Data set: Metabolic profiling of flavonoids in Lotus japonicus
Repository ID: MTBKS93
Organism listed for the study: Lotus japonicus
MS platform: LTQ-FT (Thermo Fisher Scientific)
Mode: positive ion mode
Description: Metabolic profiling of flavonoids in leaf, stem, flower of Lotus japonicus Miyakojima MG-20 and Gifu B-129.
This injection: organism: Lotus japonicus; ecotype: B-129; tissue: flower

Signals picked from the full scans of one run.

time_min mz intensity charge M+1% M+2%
51.13 531.2935 4.0e4 - - -
51.15 482.9964 8.6e4 - - -
51.15 378.0445 7.9e4 1 12 -
51.21 376.0400 9.9e4 - - -
51.21 260.1140 6.8e4 - - -
51.27 478.9889 1.5e5 1 18 -
51.27 308.0020 1.0e5 - - -
51.27 309.9991 9.7e4 - - -
51.27 531.2787 7.9e4 - - -
51.27 533.2768 3.2e4 - - -
51.29 260.1138 5.3e4 - - -
51.29 322.0359 2.6e4 - - -
51.39 309.9989 9.5e4 - - -
51.39 376.0397 9.0e4 - - -
51.41 810.3927 2.6e4 2 86 -
51.41 609.2681 2.5e4 1 38 -
51.46 814.0001 3.7e4 - - -
51.46 260.1132 3.1e4 1 24 -
51.47 309.9995 1.1e5 - - -
51.49 308.0023 1.2e5 - - -
51.49 376.0411 1.1e5 1 13 -
51.49 674.1352 7.1e4 - - -
51.49 260.1142 7.1e4 1 10 -
51.49 672.1385 5.1e4 - - -
51.49 481.9904 4.8e4 - - -
51.49 676.1330 3.5e4 1 35 -
51.49 322.0365 3.4e4 - - -
51.49 484.9814 3.1e4 1 15 -
51.49 380.0346 3.0e4 - - -
51.49 841.3811 2.8e4 1 72 19
51.51 811.4228 1.2e5 - - -
51.51 1102.7077 3.6e4 - - -
51.54 811.9247 3.7e4 - - -
51.56 378.0368 9.4e4 - - -
51.56 531.2786 9.0e4 - - -
51.56 533.2774 4.0e4 - - -
51.61 821.0037 3.1e4 - - -
51.68 1101.7054 5.5e4 - - -
51.76 260.1143 6.0e4 1 10 -
51.78 482.9846 1.5e5 - - -
51.78 819.9936 4.6e4 - - -
51.78 311.9967 3.6e4 - - -
51.81 820.9869 4.5e4 - - -
51.81 810.3935 2.4e4 1 41 -
51.81 816.9632 2.3e4 1 26 -
51.83 818.9899 1.5e5 - - -
51.83 308.0030 1.1e5 - - -
51.83 812.9961 1.1e5 - - -
51.83 817.9961 8.0e4 - - -
51.83 815.9988 7.7e4 - - -
51.83 609.2734 2.6e4 - - -
51.85 308.0018 9.0e4 - - -
51.85 322.0366 3.7e4 1 9 -
51.85 532.2822 2.4e4 - - -
51.97 1102.7136 3.1e4 - - -
52.02 674.1340 7.0e4 - - -
52.02 481.9899 4.3e4 - - -
52.04 260.1140 5.7e4 - - -
52.11 378.0396 6.5e4 1 7 -
52.11 821.0039 3.2e4 - - -
52.11 311.9980 3.0e4 - - -
52.19 260.1146 5.0e4 - - -
52.19 1101.7137 3.9e4 1 73 -
52.21 609.2698 2.8e4 - - -
52.23 308.0018 9.8e4 - - -
52.23 311.9960 2.7e4 - - -
52.30 610.2885 1.6e5 - - -
52.30 378.0368 5.7e4 - - -
52.35 378.0384 7.1e4 1 13 -
52.35 609.2703 2.7e4 1 33 -
52.37 308.0028 1.1e5 1 11 95
52.37 376.0408 6.7e4 - - -
52.37 311.9967 3.0e4 1 15 10
52.38 674.1363 7.2e4 - - -
52.38 841.3878 2.9e4 - - -
52.45 378.0430 5.8e4 - - -
52.50 672.1387 5.3e4 1 29 -
52.52 482.9839 1.5e5 - - -
52.52 818.9877 1.5e5 1 30 -
52.52 811.4229 1.3e5 1 8 -
52.52 531.2784 8.7e4 - - -
52.52 260.1140 5.9e4 - - -
52.52 481.9898 4.8e4 - - -
52.52 533.2766 4.1e4 - - -
52.52 676.1336 3.6e4 - - -
52.52 322.0361 3.4e4 1 11 -
52.52 311.9961 3.2e4 - - -
52.59 816.9636 2.5e4 - - -
52.69 820.9848 4.7e4 - - -
52.69 532.2818 2.6e4 - - -
52.69 609.2671 2.3e4 - - -
52.71 1101.7015 5.6e4 1 63 -
52.71 810.3921 2.8e4 - - -
52.73 540.6250 2.7e4 - - -
52.76 378.0418 7.2e4 - - -
52.78 811.4506 1.1e5 - - -
52.78 484.9935 2.8e4 - - -
52.78 561.2714 2.5e4 3 54 -
52.78 540.9653 2.5e4 - - -
52.80 376.0398 6.8e4 - - -
